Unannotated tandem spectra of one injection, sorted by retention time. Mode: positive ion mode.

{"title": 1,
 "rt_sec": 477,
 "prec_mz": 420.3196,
 "mz": [420.3179, 411.3159, 162.9471, 325.0439, 264.2641, 403.2245, 313.0293, 313.0056, 222.0198, 129.0212, 250.2591, 118.9215, 367.3352, 297.0210],
 "intensity": [10000, 2095, 1515, 1122, 634, 615, 604, 596, 508, 388, 386, 342, 280, 280]}

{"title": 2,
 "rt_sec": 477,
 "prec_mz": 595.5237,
 "mz": [577.5740, 236.2365, 237.2401, 559.5646, 264.2694, 265.2726, 577.5179, 313.2754, 547.5637, 254.2482, 255.2507],
 "intensity": [10000, 1949, 1562, 970, 882, 795, 595, 302, 296, 276, 234]}

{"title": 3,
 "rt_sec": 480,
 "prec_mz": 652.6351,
 "mz": [652.6312, 59.0629, 634.6120, 617.5454, 643.5354, 355.2831, 576.5819, 594.5626, 575.4965, 616.5914, 379.2824, 355.3157, 263.2418, 635.5684],
 "intensity": [10000, 1175, 488, 336, 262, 229, 204, 158, 138, 134, 126, 109, 105, 91]}

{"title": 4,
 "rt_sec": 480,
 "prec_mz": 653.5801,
 "mz": [653.5858, 59.0629, 618.5585, 635.6163, 594.5636, 576.5723, 88.1144, 618.5415, 636.6087, 576.5192, 355.2768, 356.3213, 651.4784, 60.0673],
 "intensity": [10000, 2679, 617, 398, 363, 328, 326, 309, 251, 238, 234, 211, 190, 173]}

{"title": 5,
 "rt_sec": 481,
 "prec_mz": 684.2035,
 "mz": [684.2023, 429.0893, 341.0181, 355.0708, 221.0841, 281.0516, 207.0320, 266.9998, 400.9842, 147.0650, 295.1046, 489.0546, 475.0056, 445.1197],
 "intensity": [10000, 3145, 2002, 1331, 531, 352, 282, 244, 230, 155, 121, 108, 102, 83]}

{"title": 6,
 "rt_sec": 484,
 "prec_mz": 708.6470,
 "mz": [88.1132, 603.5896, 663.4584, 621.6001, 89.1182, 263.2557, 88.0774, 262.2505, 602.5784, 690.5101, 495.2608, 607.3976, 667.2294, 664.5538],
 "intensity": [10000, 3556, 1623, 1568, 812, 657, 588, 586, 567, 557, 416, 402, 345, 322]}

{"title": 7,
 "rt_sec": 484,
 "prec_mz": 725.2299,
 "mz": [643.5220, 725.2242, 335.1211, 666.4580, 413.2612, 667.2507, 643.4907, 643.5587, 59.0652, 643.5488, 413.2792, 88.1182, 608.6006],
 "intensity": [10000, 3518, 2809, 1327, 1015, 796, 782, 782, 728, 522, 418, 289, 253]}

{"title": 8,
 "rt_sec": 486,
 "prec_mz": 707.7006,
 "mz": [707.6984, 88.1124, 602.5829, 590.5865, 620.6024, 584.5715, 262.2589, 608.5923, 59.0630, 608.6066, 572.5742, 690.6270, 647.4990, 278.2871],
 "intensity": [10000, 1812, 1215, 1031, 908, 396, 334, 271, 216, 208, 205, 187, 145, 119]}

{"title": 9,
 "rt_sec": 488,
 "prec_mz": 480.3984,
 "mz": [88.1131, 420.3291, 89.1148, 411.3163, 463.3967, 429.8115, 223.0571, 463.3770, 463.1992, 429.8276, 429.3230, 102.1265],
 "intensity": [10000, 8369, 4721, 3548, 1076, 1037, 747, 718, 359, 346, 345, 337]}

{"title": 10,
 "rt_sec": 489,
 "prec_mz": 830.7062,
 "mz": [830.6967, 812.6837, 668.6513, 650.6398, 632.6252, 184.0739, 822.7094, 649.6349, 631.6306, 648.6335, 264.2673, 823.6682, 265.2705, 620.6206],
 "intensity": [10000, 3926, 3083, 1937, 999, 656, 311, 281, 211, 198, 174, 168, 163, 136]}

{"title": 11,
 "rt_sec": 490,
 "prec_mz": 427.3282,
 "mz": [427.3274, 418.3216, 264.2666, 162.9468, 222.0182, 184.0713, 295.2035, 118.9207, 240.0253, 104.1123, 406.3337, 136.9308, 418.3516, 402.4066],
 "intensity": [10000, 1801, 1064, 1022, 310, 257, 245, 170, 120, 106, 91, 91, 79, 78]}

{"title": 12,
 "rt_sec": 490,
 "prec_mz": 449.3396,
 "mz": [449.3374, 59.0629, 419.3390, 410.3307, 350.3513, 428.8279],
 "intensity": [10000, 6655, 1511, 775, 701, 275]}

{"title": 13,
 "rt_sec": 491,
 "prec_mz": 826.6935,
 "mz": [815.6979, 778.6081, 184.0734, 654.6127, 816.6990],
 "intensity": [10000, 2333, 2147, 933, 563]}

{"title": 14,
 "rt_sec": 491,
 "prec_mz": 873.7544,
 "mz": [815.6973, 873.7501, 184.0727],
 "intensity": [10000, 1852, 1481]}

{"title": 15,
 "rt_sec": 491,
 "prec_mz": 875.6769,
 "mz": [875.6693, 817.7047, 816.5967, 816.6988, 184.0730, 837.6785, 845.6603, 692.6022, 778.6120, 185.0748, 654.6248],
 "intensity": [10000, 7241, 1382, 991, 782, 637, 518, 266, 220, 189, 160]}

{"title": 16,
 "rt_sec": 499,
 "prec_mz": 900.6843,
 "mz": [900.6816, 841.6075, 795.6897, 717.6140, 813.6993, 840.6894, 633.6386, 695.6334, 794.6932],
 "intensity": [10000, 1677, 339, 306, 213, 128, 104, 89, 55]}

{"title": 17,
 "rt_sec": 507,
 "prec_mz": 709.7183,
 "mz": [709.7177, 88.1136, 604.6022, 622.6097, 264.2678, 236.2391, 586.5922, 707.4481, 632.6360],
 "intensity": [10000, 3301, 2261, 1025, 185, 166, 160, 89, 67]}

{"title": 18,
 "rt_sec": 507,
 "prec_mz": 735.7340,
 "mz": [735.7331, 88.1135, 630.6165, 648.6284, 264.2682, 612.6132, 636.6306, 618.6188, 733.3724, 600.6164],
 "intensity": [10000, 2515, 2025, 864, 330, 141, 118, 111, 64, 60]}

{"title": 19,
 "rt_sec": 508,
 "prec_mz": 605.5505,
 "mz": [236.2368, 605.5428, 237.2409, 587.5976, 265.2707, 254.2464, 264.2666, 575.6008, 335.1753, 255.2521, 279.1102, 224.2377, 225.2369, 603.6923],
 "intensity": [10000, 8500, 7491, 4690, 1961, 1473, 1436, 1088, 895, 877, 684, 671, 538, 422]}

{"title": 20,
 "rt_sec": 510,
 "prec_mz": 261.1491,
 "mz": [98.9759, 140.0015, 141.0059, 160.0381, 220.0940, 99.9792, 201.0294, 220.0507, 158.9993, 201.1011, 244.1214, 201.0634, 219.1275, 159.0323],
 "intensity": [10000, 5030, 4586, 3914, 3350, 2801, 1936, 1737, 1669, 1660, 1524, 1206, 1156, 1090]}

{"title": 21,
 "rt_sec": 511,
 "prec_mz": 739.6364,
 "mz": [739.6315, 370.3538, 59.0633, 670.6092, 369.3503, 704.5971, 648.6303, 88.1153, 704.5613, 434.2900, 654.6104, 677.6321, 630.6211, 606.6124],
 "intensity": [10000, 557, 534, 385, 379, 266, 240, 230, 200, 183, 144, 131, 126, 124]}

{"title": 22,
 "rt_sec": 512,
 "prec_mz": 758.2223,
 "mz": [758.2202, 281.0510, 503.1054, 429.0868, 341.0167, 355.0695, 415.0372, 221.0843, 184.0731, 147.0645, 207.0317, 326.9645, 741.1946, 266.9971],
 "intensity": [10000, 1472, 1169, 801, 709, 457, 437, 299, 274, 147, 138, 99, 64, 58]}

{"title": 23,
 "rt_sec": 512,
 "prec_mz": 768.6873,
 "mz": [768.6873, 627.5337, 282.2807, 184.0732, 389.3043, 88.1126, 310.3111, 686.5797, 361.2742, 706.6089, 751.5687, 579.5394, 710.5610, 669.6696],
 "intensity": [10000, 2865, 1977, 1768, 1483, 1470, 1425, 1122, 901, 706, 662, 610, 579, 578]}

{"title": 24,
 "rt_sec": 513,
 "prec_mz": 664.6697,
 "mz": [646.6394, 279.2870, 629.5329, 628.6224, 278.2845, 280.2914, 59.0630, 647.6626, 647.5523, 297.2987, 577.4149, 608.3978, 296.2952, 644.6369],
 "intensity": [10000, 1479, 1317, 1104, 1061, 536, 536, 487, 374, 284, 280, 246, 223, 222]}

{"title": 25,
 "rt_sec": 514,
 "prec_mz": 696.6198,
 "mz": [696.6205, 581.5406, 651.6470, 633.6304, 579.5273, 369.3547, 619.6261, 408.2630, 88.1109, 59.0631, 679.5104, 580.5366],
 "intensity": [10000, 6035, 955, 779, 613, 550, 199, 166, 138, 135, 130, 122]}

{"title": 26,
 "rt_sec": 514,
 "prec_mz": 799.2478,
 "mz": [799.2434, 391.2844, 184.0712, 392.2859, 149.0225, 59.0620, 737.4435, 392.3037, 782.5786, 781.6353, 167.0379, 737.1742, 279.1636],
 "intensity": [10000, 2679, 2505, 2225, 1896, 1271, 835, 518, 387, 387, 298, 251, 154]}

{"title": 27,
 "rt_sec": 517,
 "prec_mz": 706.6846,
 "mz": [706.6780, 385.3464, 689.5742, 547.4688, 59.0636, 573.4865, 461.3676, 646.5992, 629.5314, 367.3354, 671.5642, 184.0750, 689.6435, 339.2855],
 "intensity": [10000, 5747, 1742, 931, 866, 659, 620, 569, 518, 457, 440, 350, 348, 340]}

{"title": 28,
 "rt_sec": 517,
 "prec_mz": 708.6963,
 "mz": [708.6956, 59.0624, 645.6368, 663.4564, 650.6413, 551.3287, 88.1135, 607.4052, 667.3187, 691.5007, 663.6461, 386.3515, 673.5894, 667.2396],
 "intensity": [10000, 894, 887, 861, 604, 417, 415, 411, 349, 311, 302, 266, 263, 262]}

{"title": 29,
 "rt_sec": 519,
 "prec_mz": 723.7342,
 "mz": [723.7320, 88.1135, 618.6174, 636.6281, 264.2682, 624.6292, 370.3556, 600.6071, 369.3507],
 "intensity": [10000, 4407, 3225, 1376, 569, 320, 283, 251, 206]}

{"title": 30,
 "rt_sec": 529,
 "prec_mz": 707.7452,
 "mz": [707.7362, 608.6314, 88.1125, 690.7131, 630.5435, 672.6082, 667.2513, 590.6242, 620.6425, 689.6571, 639.6352, 632.6300, 651.2160, 268.2969],
 "intensity": [10000, 6890, 2346, 2264, 1122, 980, 892, 889, 779, 576, 514, 491, 487, 473]}

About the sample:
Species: Homo sapiens
Clinical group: scleroderma with PAH
Material: plasma
Treatment: rest
Method: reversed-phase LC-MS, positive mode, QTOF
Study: Metabolomics Workbench ST000763 - GNPS - Untargeted metabolomics and lipidomics of scleroderma PAH discovery cohort
Tags: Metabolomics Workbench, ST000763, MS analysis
